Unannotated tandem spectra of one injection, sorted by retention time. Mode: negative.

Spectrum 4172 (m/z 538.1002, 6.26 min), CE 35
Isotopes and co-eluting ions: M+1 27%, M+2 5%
- 79.9570 = 6
- 107.0498 = 14
- 108.0531 = 5
- 187.0062 = 100
- 188.0097 = 40
- 189.0019 = 21

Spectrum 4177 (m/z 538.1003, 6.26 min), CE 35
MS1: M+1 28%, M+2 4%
- 79.9570 = 5
- 107.0498 = 12
- 187.0063 = 100
- 188.0098 = 7

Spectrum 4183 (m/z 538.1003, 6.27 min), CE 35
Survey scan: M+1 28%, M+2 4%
- 79.9570 = 7
- 107.0499 = 15
- 108.0531 = 4
- 145.0613 = 4
- 187.0063 = 100
- 188.0098 = 45
- 189.0023 = 20
- 189.0112 = 5

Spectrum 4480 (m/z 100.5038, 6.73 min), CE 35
- 54.1177 = 80
- 55.6660 = 81
- 57.8892 = 100
- 63.2040 = 95
- 65.7988 = 85
- 70.0732 = 96
- 85.8543 = 82
- 89.3083 = 94

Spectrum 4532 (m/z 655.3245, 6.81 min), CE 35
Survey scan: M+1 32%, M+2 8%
- 96.9597 = 10
- 113.0240 = 4
- 355.1571 = 4
- 385.1671 = 100
- 386.1703 = 16

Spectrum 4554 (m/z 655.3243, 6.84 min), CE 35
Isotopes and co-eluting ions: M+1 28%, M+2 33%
- 85.0292 = 4
- 96.9597 = 7
- 113.0241 = 10
- 269.1499 = 5
- 355.1571 = 21
- 370.1317 = 9
- 385.1672 = 100
- 386.1700 = 17

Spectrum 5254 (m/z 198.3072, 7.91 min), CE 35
- 74.0245 = 8
- 155.1074 = 4
- 160.8416 = 37
- 162.8385 = 100

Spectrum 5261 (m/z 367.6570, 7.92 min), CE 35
- 96.9597 = 100
- 261.2220 = 4
- 279.2323 = 12
- 305.2118 = 5
- 323.2224 = 7

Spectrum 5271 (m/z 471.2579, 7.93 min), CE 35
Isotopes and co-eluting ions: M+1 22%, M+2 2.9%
- 59.0136 = 28
- 71.0136 = 35
- 72.9929 = 12
- 75.0085 = 76
- 85.0292 = 52
- 87.0084 = 18
- 89.0240 = 10
- 95.0135 = 9
- 99.0083 = 14
- 113.0240 = 100
- 157.0139 = 8
- 251.2009 = 15
- 277.2165 = 12
- 295.1918 = 16
- 295.2266 = 54
- 409.2573 = 13
- 453.2477 = 8
- 471.2617 = 88

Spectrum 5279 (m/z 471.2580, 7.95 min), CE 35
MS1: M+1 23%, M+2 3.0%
- 59.0136 = 27
- 71.0136 = 40
- 72.9928 = 10
- 75.0085 = 74
- 85.0292 = 58
- 87.0083 = 15
- 89.0241 = 13
- 95.0134 = 11
- 99.0084 = 15
- 113.0240 = 100
- 157.0135 = 12
- 175.0244 = 13
- 251.2009 = 17
- 277.2161 = 15
- 295.1916 = 26
- 295.2270 = 59
- 409.2585 = 12
- 471.2547 = 92

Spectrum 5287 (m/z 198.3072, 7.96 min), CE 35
- 74.0245 = 7
- 160.8416 = 38
- 162.8386 = 100

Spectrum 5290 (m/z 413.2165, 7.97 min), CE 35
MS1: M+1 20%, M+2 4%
- 57.0345 = 8
- 59.0137 = 23
- 71.0136 = 33
- 72.9930 = 9
- 75.0085 = 100
- 85.0292 = 87
- 87.0085 = 14
- 89.0240 = 12
- 99.0086 = 8
- 113.0241 = 94
- 115.0034 = 6
- 116.0112 = 18
- 129.0190 = 6
- 157.0139 = 6
- 207.1749 = 6
- 219.1748 = 15
- 237.1849 = 21
- 413.2191 = 67

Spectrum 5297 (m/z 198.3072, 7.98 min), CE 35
- 74.0245 = 7
- 155.1074 = 5
- 160.8415 = 36
- 162.8385 = 100

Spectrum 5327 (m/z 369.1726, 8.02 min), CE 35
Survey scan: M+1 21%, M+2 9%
- 96.9597 = 8
- 369.1729 = 100

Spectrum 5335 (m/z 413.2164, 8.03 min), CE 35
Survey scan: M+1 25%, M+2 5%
- 57.0345 = 12
- 59.0137 = 28
- 71.0136 = 29
- 73.0293 = 9
- 75.0085 = 89
- 85.0292 = 100
- 87.0084 = 17
- 89.0243 = 12
- 99.0085 = 7
- 113.0240 = 100
- 115.0034 = 8
- 116.0110 = 33
- 129.0191 = 8
- 157.0138 = 8
- 162.0225 = 37
- 219.1750 = 19
- 224.0609 = 9
- 413.2198 = 71

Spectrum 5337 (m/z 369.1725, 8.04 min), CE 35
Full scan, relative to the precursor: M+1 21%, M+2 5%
- 96.9597 = 8
- 369.1728 = 100

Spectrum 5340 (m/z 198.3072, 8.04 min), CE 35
- 74.0244 = 6
- 160.8415 = 36
- 162.8385 = 100

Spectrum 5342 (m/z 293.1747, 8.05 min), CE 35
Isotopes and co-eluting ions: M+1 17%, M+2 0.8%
- 71.0136 = 7
- 220.1460 = 42
- 221.1538 = 100
- 222.1572 = 13
- 236.1044 = 97
- 237.1078 = 12
- 293.1779 = 4

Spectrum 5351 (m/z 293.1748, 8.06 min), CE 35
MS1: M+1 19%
- 71.0136 = 8
- 220.1461 = 40
- 221.1539 = 100
- 222.1573 = 12
- 236.1046 = 90
- 237.1078 = 12
- 293.1777 = 5

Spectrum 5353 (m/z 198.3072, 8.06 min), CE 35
- 74.0246 = 6
- 155.1075 = 4
- 160.8415 = 41
- 162.8385 = 100

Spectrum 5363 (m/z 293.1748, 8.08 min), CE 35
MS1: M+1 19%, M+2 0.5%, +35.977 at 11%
- 71.0136 = 8
- 96.9597 = 6
- 220.1460 = 41
- 221.1539 = 100
- 222.1576 = 12
- 236.1045 = 89
- 237.1083 = 10
- 293.1781 = 20

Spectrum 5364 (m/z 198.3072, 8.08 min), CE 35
- 74.0245 = 5
- 160.8416 = 37
- 162.8385 = 100

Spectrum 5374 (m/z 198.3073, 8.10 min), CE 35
- 74.0245 = 6
- 160.8415 = 33
- 162.8385 = 100

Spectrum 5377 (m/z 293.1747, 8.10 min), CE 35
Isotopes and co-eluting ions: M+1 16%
- 71.0136 = 7
- 96.9598 = 31
- 213.0857 = 5
- 220.1461 = 40
- 221.1539 = 100
- 222.1572 = 14
- 236.1046 = 98
- 237.1077 = 11
- 257.1743 = 11
- 293.1780 = 96

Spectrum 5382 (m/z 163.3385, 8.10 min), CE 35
- 118.9923 = 79
- 119.0497 = 60
- 120.0450 = 100
- 126.8497 = 32
- 136.0399 = 44

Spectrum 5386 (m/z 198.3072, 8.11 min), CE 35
- 74.0245 = 6
- 155.1073 = 4
- 160.8416 = 37
- 162.8386 = 100

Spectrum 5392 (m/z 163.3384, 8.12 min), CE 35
- 57.9024 = 27
- 118.9922 = 51
- 119.0498 = 54
- 120.0451 = 100

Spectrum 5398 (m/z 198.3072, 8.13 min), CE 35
- 74.0245 = 7
- 155.1070 = 4
- 160.8416 = 36
- 162.8385 = 100

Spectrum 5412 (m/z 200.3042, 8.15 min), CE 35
- 87.0447 = 5
- 139.1124 = 4
- 158.1179 = 12
- 162.8385 = 100
- 164.8355 = 96

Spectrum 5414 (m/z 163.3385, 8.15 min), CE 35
- 118.9922 = 76
- 119.0498 = 100
- 120.0450 = 81

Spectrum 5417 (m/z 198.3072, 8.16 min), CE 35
- 74.0245 = 7
- 155.1071 = 4
- 160.8414 = 38
- 162.8385 = 100

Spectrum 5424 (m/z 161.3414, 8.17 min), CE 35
- 57.0344 = 96
- 59.0137 = 100
- 71.0135 = 39
- 84.0451 = 36
- 99.0447 = 92
- 101.0242 = 75

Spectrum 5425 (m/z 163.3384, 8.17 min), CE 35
- 118.9921 = 95
- 119.0499 = 100
- 120.0452 = 100
- 136.0397 = 59

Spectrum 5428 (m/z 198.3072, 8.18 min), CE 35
- 74.0245 = 6
- 160.8415 = 38
- 162.8385 = 100

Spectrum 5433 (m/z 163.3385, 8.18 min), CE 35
- 118.9923 = 47
- 119.0498 = 58
- 120.0449 = 100

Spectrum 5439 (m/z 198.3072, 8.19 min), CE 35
- 160.8415 = 35
- 162.8385 = 100

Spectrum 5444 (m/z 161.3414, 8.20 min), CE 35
- 57.0344 = 63
- 59.0136 = 71
- 82.9087 = 32
- 99.0447 = 100
- 112.1157 = 34
- 132.0058 = 30
- 159.0972 = 37

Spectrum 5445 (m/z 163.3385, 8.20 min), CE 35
- 118.9922 = 100
- 119.0498 = 67
- 120.0451 = 78

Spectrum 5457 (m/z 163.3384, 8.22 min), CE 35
- 118.9921 = 59
- 120.0450 = 100

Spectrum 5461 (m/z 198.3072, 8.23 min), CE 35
- 74.0244 = 4
- 160.8415 = 39
- 162.8385 = 100

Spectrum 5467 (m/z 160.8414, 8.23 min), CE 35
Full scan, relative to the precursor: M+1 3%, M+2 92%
- 54.9592 = 1
- 57.0344 = 2
- 59.0137 = 3
- 63.9213 = 1
- 99.0447 = 2
- 101.0239 = 2
- 159.1660 = 1
- 160.8416 = 100

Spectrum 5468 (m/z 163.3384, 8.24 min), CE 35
- 118.1371 = 60
- 118.9925 = 100
- 119.0498 = 80
- 120.0452 = 74

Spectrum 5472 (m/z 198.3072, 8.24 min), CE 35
- 74.0244 = 4
- 160.8416 = 38
- 162.8386 = 100

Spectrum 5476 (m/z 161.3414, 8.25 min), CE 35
- 57.0344 = 70
- 59.0136 = 100
- 91.0414 = 31
- 99.0448 = 97
- 101.0241 = 46
- 101.1183 = 30
- 125.8725 = 30
- 131.0341 = 38

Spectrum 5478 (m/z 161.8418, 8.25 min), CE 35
- 45.9480 = 49
- 46.9187 = 53
- 46.9236 = 50
- 74.8904 = 51
- 118.9922 = 81
- 119.0498 = 95
- 120.0450 = 100
- 138.8271 = 49
- 142.9234 = 55

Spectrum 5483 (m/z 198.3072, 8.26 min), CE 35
- 160.8415 = 39
- 162.8386 = 100

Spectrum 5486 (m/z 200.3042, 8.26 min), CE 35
- 158.1180 = 6
- 162.8385 = 100
- 164.8356 = 97

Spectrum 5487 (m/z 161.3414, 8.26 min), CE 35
- 57.0343 = 48
- 59.0137 = 42
- 62.9919 = 36
- 67.9433 = 36
- 99.0449 = 100
- 101.0243 = 48
- 158.9017 = 37
- 159.1339 = 37

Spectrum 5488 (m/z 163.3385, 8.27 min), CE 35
- 73.9169 = 67
- 118.9923 = 81
- 119.0498 = 100
- 120.0451 = 71

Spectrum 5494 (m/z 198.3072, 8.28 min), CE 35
- 74.0246 = 5
- 160.8415 = 40
- 162.8385 = 100

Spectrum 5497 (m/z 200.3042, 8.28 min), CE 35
- 87.0448 = 4
- 158.1181 = 10
- 162.8385 = 100
- 164.8355 = 95

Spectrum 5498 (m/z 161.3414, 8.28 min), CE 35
- 57.0343 = 50
- 59.0137 = 100
- 76.1097 = 30
- 99.0448 = 84
- 101.0242 = 51
- 107.9271 = 31

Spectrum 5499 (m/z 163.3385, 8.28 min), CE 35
- 118.9922 = 58
- 120.0450 = 100

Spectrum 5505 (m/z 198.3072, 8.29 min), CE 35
- 74.0245 = 5
- 160.8415 = 37
- 162.8385 = 100

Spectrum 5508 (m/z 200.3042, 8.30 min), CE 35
- 158.1179 = 8
- 162.8386 = 100
- 164.8356 = 87

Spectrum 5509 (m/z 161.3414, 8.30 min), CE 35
- 57.0344 = 91
- 59.0137 = 91
- 63.9752 = 39
- 99.0447 = 100
- 101.0241 = 84
- 139.0673 = 39
- 152.8363 = 41

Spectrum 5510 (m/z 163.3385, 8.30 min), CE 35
- 90.0622 = 49
- 118.9921 = 59
- 119.0502 = 48
- 120.0452 = 100
- 125.8726 = 47

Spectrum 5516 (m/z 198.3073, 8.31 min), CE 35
- 74.0245 = 5
- 160.8415 = 39
- 162.8385 = 100

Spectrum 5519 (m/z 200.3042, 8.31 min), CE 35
- 87.0448 = 4
- 139.1124 = 4
- 158.1182 = 8
- 162.8385 = 100
- 164.8356 = 90

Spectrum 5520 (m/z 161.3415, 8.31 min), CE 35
- 57.0345 = 78
- 59.0137 = 100
- 99.0449 = 90
- 125.8726 = 41
- 136.0414 = 33

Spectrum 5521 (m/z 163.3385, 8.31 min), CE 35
- 106.1438 = 42
- 118.9919 = 100
- 120.0449 = 91
- 129.0638 = 46
- 142.8597 = 44

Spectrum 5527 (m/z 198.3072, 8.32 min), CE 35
- 74.0245 = 6
- 155.1077 = 4
- 160.8415 = 38
- 162.8385 = 100

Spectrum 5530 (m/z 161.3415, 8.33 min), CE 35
- 57.0345 = 32
- 59.0135 = 37
- 99.0449 = 100
- 101.0242 = 30
- 103.9595 = 29

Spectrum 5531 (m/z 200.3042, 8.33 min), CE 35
- 87.0448 = 5
- 158.1181 = 7
- 162.8385 = 100
- 164.8356 = 90

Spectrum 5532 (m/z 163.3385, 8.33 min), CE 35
- 120.0452 = 100

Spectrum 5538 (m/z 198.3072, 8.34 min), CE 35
- 74.0245 = 5
- 160.8415 = 37
- 162.8385 = 100

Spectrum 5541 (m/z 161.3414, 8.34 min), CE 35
- 57.0344 = 62
- 59.0137 = 73
- 60.9236 = 36
- 86.8801 = 38
- 97.1362 = 36
- 99.0447 = 100
- 101.0240 = 55
- 104.1187 = 43
- 125.8727 = 36

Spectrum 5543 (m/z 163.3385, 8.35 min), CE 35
- 115.8771 = 68
- 118.9920 = 100
- 120.0799 = 53

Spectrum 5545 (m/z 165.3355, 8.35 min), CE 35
- 44.0611 = 29
- 59.0137 = 100
- 71.0136 = 43
- 85.0294 = 33
- 89.0242 = 92
- 101.0240 = 76
- 121.0292 = 100
- 121.0655 = 43
- 129.0323 = 29
- 136.9318 = 87
- 148.0688 = 28
- 159.1529 = 30

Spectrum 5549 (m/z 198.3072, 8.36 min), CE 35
- 74.0245 = 5
- 160.8415 = 35
- 162.8385 = 100

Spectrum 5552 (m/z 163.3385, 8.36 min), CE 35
- 116.1076 = 100

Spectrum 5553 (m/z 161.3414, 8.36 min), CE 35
- 59.0136 = 71
- 61.0866 = 49
- 75.0409 = 50
- 85.9489 = 52
- 99.0448 = 77
- 101.0241 = 100

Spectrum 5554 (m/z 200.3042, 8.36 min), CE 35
- 87.0448 = 4
- 158.1183 = 7
- 162.8386 = 100
- 164.8356 = 88

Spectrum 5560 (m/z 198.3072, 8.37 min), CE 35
- 160.8416 = 35
- 162.8385 = 100

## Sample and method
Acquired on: Thermo Orbitrap Exploris 480
Preparation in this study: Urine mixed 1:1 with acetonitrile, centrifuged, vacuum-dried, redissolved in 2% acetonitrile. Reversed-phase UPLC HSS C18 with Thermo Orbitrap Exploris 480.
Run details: run type: pooled QC; chromatography: Reversed phase; ACQUITY UPLC HSS C18 (100 x 2.1mm,1.8um); sample source: Solvent Mixture; material: Urine
Data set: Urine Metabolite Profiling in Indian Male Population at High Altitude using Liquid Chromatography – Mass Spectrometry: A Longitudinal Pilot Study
